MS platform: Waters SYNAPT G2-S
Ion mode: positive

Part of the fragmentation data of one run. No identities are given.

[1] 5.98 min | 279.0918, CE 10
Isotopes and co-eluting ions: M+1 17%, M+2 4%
mz,intensity
201.0461,100
279.0877,81
171.0345,36
171.8682,26
158.9736,20
118.9603,17
139.8854,17
56.0665,13
84.9595,12
120.1026,12

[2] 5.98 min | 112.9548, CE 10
mz,intensity
99.9880,100
79.4180,83
95.7015,83
107.8237,78

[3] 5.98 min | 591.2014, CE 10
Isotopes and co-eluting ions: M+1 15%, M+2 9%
mz,intensity
591.1984,100
389.2253,33
487.6942,26
159.1175,20
574.2876,18
439.1957,16
487.3709,13
229.2047,13
455.6884,13
543.8808,13

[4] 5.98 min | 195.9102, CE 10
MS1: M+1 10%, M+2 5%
mz,intensity
161.0172,100
137.0951,69
116.9289,34
96.9582,32
122.0663,32
169.9064,25
50.9807,25

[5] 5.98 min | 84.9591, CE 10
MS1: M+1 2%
mz,intensity
55.1886,100
81.9707,16

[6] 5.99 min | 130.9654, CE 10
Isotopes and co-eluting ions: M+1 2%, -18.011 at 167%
mz,intensity
72.9633,100
78.0268,94
96.9348,94
86.0893,88
97.9304,88

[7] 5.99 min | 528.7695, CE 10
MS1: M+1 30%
mz,intensity
528.7703,100
520.2662,29
444.1993,27
499.5757,20
137.1199,16
107.0874,15
265.1507,13
183.9923,13
385.9770,13
344.1765,12

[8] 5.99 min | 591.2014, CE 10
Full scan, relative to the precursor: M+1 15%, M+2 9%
mz,intensity
307.0961,100
496.0920,86
341.1769,83
546.8503,64
509.5997,53
576.3713,50
60.0345,44
354.2372,44
360.7431,44
120.8632,42

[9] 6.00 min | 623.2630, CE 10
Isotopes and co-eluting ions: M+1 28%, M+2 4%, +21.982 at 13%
mz,intensity
623.2562,100
623.2694,79
579.2791,48
581.2792,36
67.9524,35
333.1141,29
377.1278,29
268.8835,24
68.0205,22
445.9818,21

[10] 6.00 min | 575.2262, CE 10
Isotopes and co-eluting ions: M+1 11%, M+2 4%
mz,intensity
271.1712,100
179.1480,26
575.2220,25
271.2381,5
271.1941,4
269.1010,3
432.3335,3
535.2985,3
571.3661,3
359.9104,2

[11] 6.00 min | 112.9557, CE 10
mz,intensity
69.4031,100
74.9812,94
82.5256,88

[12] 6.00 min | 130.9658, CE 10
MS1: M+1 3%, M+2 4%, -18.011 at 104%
mz,intensity
74.0477,100
106.5814,96
74.8731,80
75.1308,80
77.4453,80
127.9086,79
